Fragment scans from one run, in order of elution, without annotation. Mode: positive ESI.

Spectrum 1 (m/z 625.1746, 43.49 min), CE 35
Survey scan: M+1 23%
strong (>30%): 317.1122
medium (5-30%): 479.1611 607.2020
weak (<5%): 302.2958 461.0599 463.1723 505.3050 537.1865 547.4451 563.4179 571.2267 576.4824 580.5997 581.6165 597.8889 598.6379 606.1439 608.3172

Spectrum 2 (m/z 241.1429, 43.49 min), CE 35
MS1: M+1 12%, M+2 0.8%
strong (>30%): 138.0856 178.0953 180.1463 206.0856 214.1272 224.1366
medium (5-30%): 127.8871 155.1346 156.0759 157.0347 158.1674 167.8230 179.1338 182.1727 195.9877 198.1815 201.1043 210.0297

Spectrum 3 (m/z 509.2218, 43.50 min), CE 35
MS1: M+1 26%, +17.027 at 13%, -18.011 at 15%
strong (>30%): 311.1854 346.9594 491.1360
medium (5-30%): 329.2521 419.1038 428.1462 455.3948
weak (<5%): 185.0201 293.0756 372.3627 447.2801 461.2032 465.0854 472.0126 472.8675 473.4730 474.2510 497.6533

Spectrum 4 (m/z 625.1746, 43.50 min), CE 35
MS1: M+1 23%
strong (>30%): 317.1220 318.1666 480.0786 608.3657
medium (5-30%): 428.7078 460.9755 479.0814 549.5078 582.4786 590.2034 594.4608 607.2666 615.7232 616.4738
weak (<5%): 360.3119 544.4818 578.0722 589.2676

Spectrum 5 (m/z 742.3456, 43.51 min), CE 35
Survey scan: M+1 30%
strong (>30%): 526.2825 622.0181 696.5768 706.8602
medium (5-30%): 417.2217 530.0071 724.4622 725.4177

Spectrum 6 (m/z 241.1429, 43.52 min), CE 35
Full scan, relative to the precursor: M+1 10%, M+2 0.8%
strong (>30%): 224.0886
medium (5-30%): 111.9855 131.1012 138.0818 154.0627 157.9069 164.0716 166.0217 178.0188 196.0517 198.1718 200.1832 206.1853
weak (<5%): 135.9640 137.1191 141.0800 183.9728 200.8622

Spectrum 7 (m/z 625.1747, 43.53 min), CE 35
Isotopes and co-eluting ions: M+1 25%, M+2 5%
strong (>30%): 317.1656 318.2446
medium (5-30%): 417.1450 465.2377 479.0075 479.8099 607.4915 608.3825
weak (<5%): 359.0939 462.2476 463.2435 464.0756 480.4681 542.9206 581.9150 589.4639 590.3248 611.9443

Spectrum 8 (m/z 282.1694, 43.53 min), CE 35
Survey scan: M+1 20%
strong (>30%): 236.0817 264.0941
medium (5-30%): 223.2450 265.2605 273.0950
weak (<5%): 138.0358 148.9453 156.9997 190.8044 192.0689 199.0219 204.7696 209.9613 241.1407 247.0946 251.1122 267.0566 273.7762

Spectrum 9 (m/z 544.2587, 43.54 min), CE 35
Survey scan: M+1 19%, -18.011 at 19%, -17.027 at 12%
strong (>30%): 508.1859 526.1962 527.1688
medium (5-30%): 256.3185 304.2161 334.2388 376.1683 382.4294 383.1426 397.2922 408.1388 424.2939 425.3493 496.2196 498.3135 500.3716 509.0228 516.1070

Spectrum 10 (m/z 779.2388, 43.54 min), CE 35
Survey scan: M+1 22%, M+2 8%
strong (>30%): 417.1514 617.1430
medium (5-30%): 255.1001 297.1181 381.2285 399.1074 511.2067 689.4980 743.3869 761.1508
weak (<5%): 279.9983 327.0085 357.0138 399.7803 434.4822 519.2218 613.2857 719.1402

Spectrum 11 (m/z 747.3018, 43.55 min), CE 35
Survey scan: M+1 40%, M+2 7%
strong (>30%): 385.2388 585.1506
medium (5-30%): 331.1299 366.0754 367.1516 495.0567 532.0232 544.3394 626.7029 656.5422 657.4538 711.3848 717.3724 720.2596 722.4318 729.1932 737.9321 738.9081

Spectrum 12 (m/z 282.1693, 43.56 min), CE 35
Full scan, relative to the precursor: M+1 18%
strong (>30%): 263.9658
medium (5-30%): 149.1127 200.9761 222.9971 236.0685 246.0881 265.2504
weak (<5%): 137.1666 161.1540 167.0696 192.0705 198.8793 205.0133 211.0720 239.1183 241.0842 251.2791 255.1667

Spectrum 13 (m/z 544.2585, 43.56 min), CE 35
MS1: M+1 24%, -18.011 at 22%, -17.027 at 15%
strong (>30%): 508.5244 526.3401
medium (5-30%): 181.8903 271.1968 347.1454 350.0341 360.1870 364.2491 411.4635 418.1272 442.1312 480.2131 490.1903 491.2905 501.3917 527.2896 534.9750
weak (<5%): 381.2424

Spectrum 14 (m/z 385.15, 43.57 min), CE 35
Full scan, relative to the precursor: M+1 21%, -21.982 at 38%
strong (>30%): 295.1435 367.2962
medium (5-30%): 223.0322 265.2115 276.9610 325.0672 349.1750 366.6851 368.1748
weak (<5%): 130.8916 185.0414 203.1780 205.1273 259.0713 288.8874 331.0341 337.1621 338.2137

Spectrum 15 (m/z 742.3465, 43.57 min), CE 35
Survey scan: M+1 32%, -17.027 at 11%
strong (>30%): 537.1629 622.2333 668.5223 724.3926 725.4608
medium (5-30%): 278.2692 342.2931 378.2562 535.5033 580.3627 611.1243 625.3264 643.6067 652.3303 660.7936 683.3093 689.0458 699.3836

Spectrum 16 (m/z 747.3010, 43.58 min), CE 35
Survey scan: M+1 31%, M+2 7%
strong (>30%): 385.2821 585.2770
medium (5-30%): 494.9049 657.0574 687.0898 699.0516 711.4133 728.7814 729.4363
weak (<5%): 405.2341 531.4040 573.4966 580.4183 602.4188 625.5831 628.5856 637.5701 702.5045

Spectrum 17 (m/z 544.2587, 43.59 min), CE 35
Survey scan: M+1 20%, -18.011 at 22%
strong (>30%): 508.8253 526.3958
medium (5-30%): 337.2674 347.0913 364.7803 372.1990 375.3586 395.2632 410.3365 424.2788 425.4672 432.1385 436.6678 473.0864 475.2700 495.7878 527.3306 535.2186

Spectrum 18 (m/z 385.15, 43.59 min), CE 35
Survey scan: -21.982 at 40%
strong (>30%): 367.1641
medium (5-30%): 223.1085 265.1786 277.0366 295.0825 325.1475 349.0163
weak (<5%): 307.1234 319.1152 337.1903 368.2075 375.7998

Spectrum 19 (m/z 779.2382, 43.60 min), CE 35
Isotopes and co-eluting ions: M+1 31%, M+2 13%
strong (>30%): 417.0369 616.9639
medium (5-30%): 255.0803 297.1113 327.0428 363.1111 381.1506 399.1534 658.8262 760.9371
weak (<5%): 339.1992 357.1085 599.0385 670.9321 688.4722 689.1548 719.1539 742.9794

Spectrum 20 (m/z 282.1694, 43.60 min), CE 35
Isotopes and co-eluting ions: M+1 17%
strong (>30%): 235.9468 263.9985
medium (5-30%): 161.0591 223.1690 241.0387 247.1942 264.9841
weak (<5%): 113.9244 164.9778 170.9388 179.0490 182.2278 200.0606 200.9495 205.9898 211.1892 225.1712 227.0291

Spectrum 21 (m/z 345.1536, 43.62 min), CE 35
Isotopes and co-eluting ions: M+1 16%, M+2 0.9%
strong (>30%): 183.0035 327.2015
medium (5-30%): 144.8699 165.0614 200.9508 278.6935 291.0223 309.1078
weak (<5%): 108.9872 126.9937 136.9983 154.9951 245.0957 273.2099

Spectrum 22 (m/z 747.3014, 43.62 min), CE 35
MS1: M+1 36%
strong (>30%): 385.2589
medium (5-30%): 585.3694 621.2498 729.2424
weak (<5%): 263.2830 401.3978 518.4641 523.4858 627.1239 656.8973 658.8770 662.3911 674.8066 677.6534 687.2833 698.9924 708.8221 719.4454

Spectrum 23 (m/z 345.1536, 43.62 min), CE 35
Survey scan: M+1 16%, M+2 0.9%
strong (>30%): 182.9050 184.0378 327.2328 328.1860
medium (5-30%): 127.0842 136.9231 144.8689 165.0709 166.1288 200.8873 201.9407 278.9218 279.7282 292.1826 309.1078 310.2062
weak (<5%): 137.9683 291.0740

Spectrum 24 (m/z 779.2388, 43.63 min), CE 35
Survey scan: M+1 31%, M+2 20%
strong (>30%): 399.0532 417.1064
medium (5-30%): 255.1412 297.1407 381.1066 617.1443 689.1443 761.0677
weak (<5%): 237.0410 327.1309 339.1531 357.0381 616.4301 644.5297 719.1266 734.4109 742.8579 765.5833

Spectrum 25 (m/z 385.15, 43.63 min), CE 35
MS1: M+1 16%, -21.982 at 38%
strong (>30%): 367.1909
medium (5-30%): 223.1089 277.0019 295.0491 325.1097 349.2205
weak (<5%): 203.0749 265.0655 306.9609 337.2610 368.1927

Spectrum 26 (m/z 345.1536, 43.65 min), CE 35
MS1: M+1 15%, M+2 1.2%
strong (>30%): 182.9967 327.1773
medium (5-30%): 144.9616 165.0709 200.9756 291.0335 309.0727
weak (<5%): 109.0088 126.9280 136.9676 155.0243 245.0419 273.1696

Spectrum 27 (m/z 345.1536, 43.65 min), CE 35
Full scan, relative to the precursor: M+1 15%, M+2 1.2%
strong (>30%): 328.2051
medium (5-30%): 144.9395 164.9887 165.9980 182.9320 183.8751 200.8720 201.9845 292.1572 310.1412
weak (<5%): 126.8888 146.0242 279.0290 279.8404 291.1358 297.3102 305.1372

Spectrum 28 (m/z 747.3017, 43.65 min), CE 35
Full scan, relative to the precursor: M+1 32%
strong (>30%): 385.2429 386.2348 585.9056 658.3489 704.5842 730.3220
medium (5-30%): 325.0730 367.3577 368.1932 402.0031 529.8148 568.3472 624.4504 667.4861 676.6407 693.9747 710.0211 712.1975

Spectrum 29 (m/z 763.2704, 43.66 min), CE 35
strong (>30%): 401.2089 601.1179
medium (5-30%): 311.0480 511.2429 541.1445 643.0850 673.1151 703.1404 745.4781
weak (<5%): 281.0981 299.1663 341.0368 439.3353 453.4720 481.0737 655.3491 720.8558 744.7130

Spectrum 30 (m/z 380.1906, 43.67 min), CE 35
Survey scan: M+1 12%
strong (>30%): 291.0764 346.1820
medium (5-30%): 236.9674 255.0715 335.9893 345.3438 363.1709 363.8819 371.7223
weak (<5%): 218.2301 219.0706 262.0293 299.9757 315.1115 318.9083 325.0949 335.2948 344.4084

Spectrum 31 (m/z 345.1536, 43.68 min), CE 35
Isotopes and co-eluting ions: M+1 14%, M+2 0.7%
strong (>30%): 182.9240 327.1230
medium (5-30%): 144.9255 164.9872 200.9991 291.1295 309.0913
weak (<5%): 108.9967 119.0857 126.9501 137.0280 155.1188 263.1018

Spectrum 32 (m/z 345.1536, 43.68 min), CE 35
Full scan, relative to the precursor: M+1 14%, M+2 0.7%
strong (>30%): 328.1387
medium (5-30%): 126.8481 144.9642 164.9385 166.0462 182.9049 183.9571 200.8691 201.9703 292.0868 309.8491 327.0933
weak (<5%): 136.9671 146.0282 274.0808 278.3417 291.1686 337.0118

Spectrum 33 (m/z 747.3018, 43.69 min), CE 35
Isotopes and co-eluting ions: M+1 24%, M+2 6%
strong (>30%): 385.3002 386.3799 585.8376 730.0577
medium (5-30%): 325.0034 389.1741 406.4447 408.9971 416.1468 458.3756 568.1344 577.2089 672.6774 688.2719 693.5950 703.8679 710.3408 739.6342

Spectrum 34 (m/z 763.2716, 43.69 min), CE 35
strong (>30%): 401.2056 601.1984
medium (5-30%): 311.1620 583.3953 643.1033 672.9904 703.2695 745.2770
weak (<5%): 281.1223 298.8502 371.0588 439.0529 481.1824 511.0905 541.1334 718.8337 735.5208 744.4926

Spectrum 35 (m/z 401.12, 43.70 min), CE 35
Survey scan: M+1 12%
strong (>30%): 198.1391 382.3440 383.2260
medium (5-30%): 199.1462 215.1815 281.1925 293.1378 335.1625 337.6711 340.7867 350.4324 365.1427 384.4709 391.9877
weak (<5%): 296.1351 310.2186 321.0681 347.2425

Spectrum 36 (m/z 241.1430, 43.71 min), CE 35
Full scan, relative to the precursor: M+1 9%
strong (>30%): 137.0471 179.1336 195.1297 205.1016 223.0364
medium (5-30%): 111.0824 135.0269 138.9931 153.0339 159.0608 163.0054 165.0826 167.0600 177.1451 181.0952 183.0175 197.0970 209.1970

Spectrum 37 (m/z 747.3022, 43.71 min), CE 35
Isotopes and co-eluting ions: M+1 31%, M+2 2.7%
strong (>30%): 385.2473 386.2467 568.5220 729.8038
medium (5-30%): 200.0889 394.6907 397.1081 417.2394 423.1057 431.1791 585.8422 606.3904 658.2820 689.4646 705.8555 720.8425 721.4801 730.6112

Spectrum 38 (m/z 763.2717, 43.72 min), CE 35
strong (>30%): 401.1792 601.1014
medium (5-30%): 299.1787 311.0424 439.3821 481.1223 511.1962 541.0344 643.1374 673.1047 703.2745 745.2288
weak (<5%): 280.9339 341.0731 383.0908 417.1035 583.3779 655.0615

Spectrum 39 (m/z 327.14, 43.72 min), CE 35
strong (>30%): 126.9759 137.0501 165.1045 183.0456 309.1123
medium (5-30%): 108.9284 119.1370 146.9904 154.8598 235.2357 250.9515 291.0906
weak (<5%): 94.8823 201.0675 233.0694 261.1577 271.1792 282.0810

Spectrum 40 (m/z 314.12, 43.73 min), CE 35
strong (>30%): 119.9876 152.0195 278.1747 296.1469
medium (5-30%): 194.0118 295.1618
weak (<5%): 144.0715 162.1454 175.9593 241.2083 264.1365 267.9621 297.1921 304.9889

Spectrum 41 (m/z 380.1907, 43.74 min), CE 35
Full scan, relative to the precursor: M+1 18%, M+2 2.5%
strong (>30%): 345.0750
medium (5-30%): 362.7905
weak (<5%): 200.9196 361.3705 361.9763

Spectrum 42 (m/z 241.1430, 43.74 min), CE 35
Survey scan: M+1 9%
strong (>30%): 137.0168 195.0047 196.9976 205.0505 223.1275
medium (5-30%): 127.0038 139.0176 148.9089 152.9419 155.1851 163.0096 165.1574 167.0103 177.1062 179.1009 181.1197 187.0290 209.0322

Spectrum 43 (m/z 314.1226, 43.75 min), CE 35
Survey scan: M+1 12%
strong (>30%): 151.9305 278.1425 296.1064
medium (5-30%): 119.9762 194.0968 295.2950
weak (<5%): 161.9613 176.0666 199.1306 218.0337 241.1901 264.2577 297.1819 304.7236

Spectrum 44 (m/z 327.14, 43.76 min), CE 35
strong (>30%): 137.0435 164.9816 183.0758 309.2314
medium (5-30%): 108.9725 119.0774 126.8816 154.9924 213.0389 225.1573 245.1449 249.1470 250.9465 270.2655 291.0891
weak (<5%): 215.0891 240.9319 263.1900

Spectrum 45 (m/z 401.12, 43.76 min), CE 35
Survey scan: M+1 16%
strong (>30%): 198.1256 364.9825 379.7013 383.2993
medium (5-30%): 216.0883 235.2919 236.1702 242.8239 268.0417 269.0692 292.9896 309.3739 373.9691

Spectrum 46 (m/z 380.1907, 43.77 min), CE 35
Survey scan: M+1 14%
strong (>30%): 345.0809
medium (5-30%): 362.8081
weak (<5%): 201.0417 362.1716

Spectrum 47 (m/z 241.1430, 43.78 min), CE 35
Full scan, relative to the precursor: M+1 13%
strong (>30%): 137.0309 179.0220 195.1533 205.1064 223.1405
medium (5-30%): 121.0168 139.0345 150.8947 153.0165 155.1746 161.0303 162.9674 165.0827 167.1726 177.1399 181.2134 196.9945 209.1533

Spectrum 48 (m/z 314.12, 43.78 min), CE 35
strong (>30%): 119.9862 151.9358 278.0567 296.0739
medium (5-30%): 194.0847 295.1208
weak (<5%): 176.1161 218.0093 241.0383 264.1430 268.0840 297.1802

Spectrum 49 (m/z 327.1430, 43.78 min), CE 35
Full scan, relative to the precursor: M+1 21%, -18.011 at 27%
strong (>30%): 164.9875 183.0535 309.1390
medium (5-30%): 108.9810 119.0957 126.9800 136.9287 155.0015 212.9542 240.9039 250.9972 291.2444
weak (<5%): 215.0594 225.1068 249.0151 255.1607 269.2552 270.3001

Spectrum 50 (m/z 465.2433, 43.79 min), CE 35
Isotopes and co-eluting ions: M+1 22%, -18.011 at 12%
strong (>30%): 447.2358
medium (5-30%): 429.2358
weak (<5%): 303.1945 381.3755 411.2542

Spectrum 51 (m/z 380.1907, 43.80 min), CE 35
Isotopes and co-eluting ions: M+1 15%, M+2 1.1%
strong (>30%): 345.0916
medium (5-30%): 362.9585
weak (<5%): 200.9852 326.8358 362.2472

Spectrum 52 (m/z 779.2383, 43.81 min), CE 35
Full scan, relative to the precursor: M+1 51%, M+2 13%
strong (>30%): 417.1295 418.1425 618.1505
medium (5-30%): 255.0146 297.0555 327.0073 381.3790 399.0363 400.1016 599.2418 600.2119 617.1480 660.0718 672.3001 690.1169 720.2393 761.5740 762.4454

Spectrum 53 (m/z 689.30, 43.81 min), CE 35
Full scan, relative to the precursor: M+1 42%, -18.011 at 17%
strong (>30%): 653.1990 671.2300
medium (5-30%): 217.2476 327.2010 399.4381 480.2692 509.2549 527.4940 541.0178 590.2414 599.3420 627.3787 634.8914 635.5772 643.1562 654.4871 670.3662 672.6193

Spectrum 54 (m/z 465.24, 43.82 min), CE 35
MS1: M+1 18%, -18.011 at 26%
strong (>30%): 447.2386
medium (5-30%): 429.2614
weak (<5%): 303.1155 411.4167

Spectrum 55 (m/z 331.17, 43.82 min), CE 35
strong (>30%): 186.9894 313.1579
medium (5-30%): 123.0052 145.0054 150.9706 156.1145 168.9950 216.0892 241.2524 259.0792 294.6824
weak (<5%): 97.0171 199.0850 229.0020 233.1313 271.9059 277.0965 285.1356

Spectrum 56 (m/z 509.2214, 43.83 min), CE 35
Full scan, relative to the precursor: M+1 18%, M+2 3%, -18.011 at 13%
strong (>30%): 311.1802 347.1770 491.2866
medium (5-30%): 329.0444 429.1804 455.2626 473.1880 490.5938
weak (<5%): 269.0566 342.1540 350.4321 364.3777 365.0537 372.0310 436.9183 443.1222 450.5530 500.0875

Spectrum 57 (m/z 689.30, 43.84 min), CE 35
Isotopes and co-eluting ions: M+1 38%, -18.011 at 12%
strong (>30%): 653.2404 671.4152
medium (5-30%): 309.2523 327.1730 345.2212 387.2215 417.0026 435.4990 453.0312 485.4869 509.5139 527.2343 545.2490 616.8923 654.3113 670.7017 672.1631
weak (<5%): 635.3101

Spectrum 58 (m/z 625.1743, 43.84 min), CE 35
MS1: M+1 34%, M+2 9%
strong (>30%): 317.0944 581.2767 607.4324
medium (5-30%): 281.2092 401.1648 444.5185 445.3433 461.7340 462.5205 463.3524 468.4764 479.1060 505.2960 535.2158 579.2076 596.4305 606.5208
weak (<5%): 514.3314

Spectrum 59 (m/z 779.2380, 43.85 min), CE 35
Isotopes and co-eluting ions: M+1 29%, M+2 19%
strong (>30%): 417.1251 418.0906 617.2784 618.2264
medium (5-30%): 297.0498 356.9348 357.6633 381.1771 399.3033 400.0369 503.3005 599.9682 691.3267 720.3100 743.9885 744.6807 761.3896 762.2701

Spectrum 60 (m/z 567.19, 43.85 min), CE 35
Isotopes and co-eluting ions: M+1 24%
strong (>30%): 387.1091 476.9515 506.9322 548.7578 549.4639
medium (5-30%): 357.4308 375.3209 405.0472 418.1888 446.9717 458.9153 513.3110 521.3867 523.3895 530.4924 531.1606 550.2614 558.7971

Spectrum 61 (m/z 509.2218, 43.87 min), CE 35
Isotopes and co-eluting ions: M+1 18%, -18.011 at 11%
strong (>30%): 311.2700 347.0585 491.2164
medium (5-30%): 329.2931 346.2766 437.1663 455.2432 473.2877 490.5362
weak (<5%): 185.0541 293.1561 309.0419 364.6855 365.3077 439.3425 474.3130 492.2250 499.8710

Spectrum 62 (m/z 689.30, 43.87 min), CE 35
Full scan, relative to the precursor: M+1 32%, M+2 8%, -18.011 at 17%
strong (>30%): 653.3634 671.1443
medium (5-30%): 344.9526 453.0286 471.0206 508.4934 509.2100 527.2260 541.7239 563.1664 590.3232 599.1301 617.0952 635.1631 652.7404 661.3995
weak (<5%): 472.4071 665.4733

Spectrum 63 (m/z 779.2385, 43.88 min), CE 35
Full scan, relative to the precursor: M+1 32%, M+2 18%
strong (>30%): 417.0093 418.0758 617.3840 618.2369
medium (5-30%): 256.1157 357.0196 382.2068 399.1321 400.2222 455.0159 598.9901 600.2363 660.2089 690.1850 744.2573 759.2204 761.5764 762.3624

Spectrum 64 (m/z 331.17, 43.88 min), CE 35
strong (>30%): 150.9289 168.9646 186.9020 313.1656
medium (5-30%): 108.9512 123.0725 126.9988 144.9463 252.9554 259.0704 277.1046 285.0628 295.1591 322.0044
weak (<5%): 97.0279 231.1540 241.1298 271.3027

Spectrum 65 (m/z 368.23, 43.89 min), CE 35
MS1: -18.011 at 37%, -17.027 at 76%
strong (>30%): 350.1219 351.3756
medium (5-30%): 122.0413 168.0599 209.0860 274.8152 276.3223 278.0582 306.3144 308.1712 313.2556 319.0866 322.3138 324.3340 327.1067 332.0749 340.2905
weak (<5%): 191.1258

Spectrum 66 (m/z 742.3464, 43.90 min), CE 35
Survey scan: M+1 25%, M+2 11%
strong (>30%): 545.0046 724.7224
medium (5-30%): 436.1662 440.0041 502.5792 596.3716 606.3509 688.3925 694.2524 698.4767

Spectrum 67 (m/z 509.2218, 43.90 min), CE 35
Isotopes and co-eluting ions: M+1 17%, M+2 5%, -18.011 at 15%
strong (>30%): 311.2750 347.2766 491.1600
medium (5-30%): 329.2938 346.6530 455.3879 473.0117
weak (<5%): 203.1350 328.6675 334.6757 389.3129 419.3235 431.3516 448.3648 486.8394 492.4439 498.4910 500.0086

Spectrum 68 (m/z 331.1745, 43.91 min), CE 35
strong (>30%): 150.8401 169.0043 186.9844 313.2254
medium (5-30%): 108.9772 122.9742 126.9678 132.9730 144.9276 163.0438 259.1481 276.9753 285.2085 289.3516 295.1262 314.2908
weak (<5%): 200.1384 253.1933

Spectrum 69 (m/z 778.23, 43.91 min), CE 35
strong (>30%): 416.0141 616.1562 689.1391 760.2488
medium (5-30%): 398.2531 415.0656 458.1077 506.0630 580.2822 598.4382 615.3636 657.9718 700.7219 717.9220 724.2300 730.8569 741.5038 766.1802

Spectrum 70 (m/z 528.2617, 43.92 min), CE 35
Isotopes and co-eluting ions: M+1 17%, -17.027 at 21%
strong (>30%): 510.3688
medium (5-30%): 166.0733 189.1107 331.1481 345.1908 366.3187 367.3461 409.2640 438.0460 455.3572 457.3168 469.4263 473.7993 474.9671 492.9318 493.5322 511.8980 518.7174

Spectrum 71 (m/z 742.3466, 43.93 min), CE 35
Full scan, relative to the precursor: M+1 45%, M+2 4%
strong (>30%): 651.8152 706.2914 724.3544
medium (5-30%): 371.7228 384.9333 438.9491 504.5523 544.2700 545.2144 575.8380 580.6531 594.8618 634.0180 661.3422 671.2184 694.4029 714.4429 725.7300

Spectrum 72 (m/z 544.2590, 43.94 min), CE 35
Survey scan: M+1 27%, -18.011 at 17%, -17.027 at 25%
strong (>30%): 509.0969 526.3157
medium (5-30%): 274.3342 346.9674 363.3116 370.3134 400.2390 412.7808 418.3082 426.4666 439.2940 490.9507 498.1137 500.5225 507.9763 527.2928 535.6027 536.3799

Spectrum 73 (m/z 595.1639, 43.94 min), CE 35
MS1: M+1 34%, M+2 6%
strong (>30%): 271.0924 287.1777 449.1370
medium (5-30%): 312.2760 393.1902 432.7064 433.4206 512.2904 534.3496 541.3081 558.6683 559.4745 576.3106 577.2751 578.2020 586.2326
weak (<5%): 549.4050 553.4208

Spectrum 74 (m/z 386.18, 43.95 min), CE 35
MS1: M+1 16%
strong (>30%): 282.1663 350.1885 368.1833
medium (5-30%): 167.9663 223.1783 224.1060 296.0710 320.0942 367.1799
weak (<5%): 149.9288 186.0626 295.2797 312.1989 325.1961 326.1738 337.2757 338.0969 369.3755

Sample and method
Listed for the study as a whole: food metagenome, blank sample
MS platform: LTQ-FT (Thermo Fisher Scientific)
Sample: organism: food metagenome; food: Honey
Title: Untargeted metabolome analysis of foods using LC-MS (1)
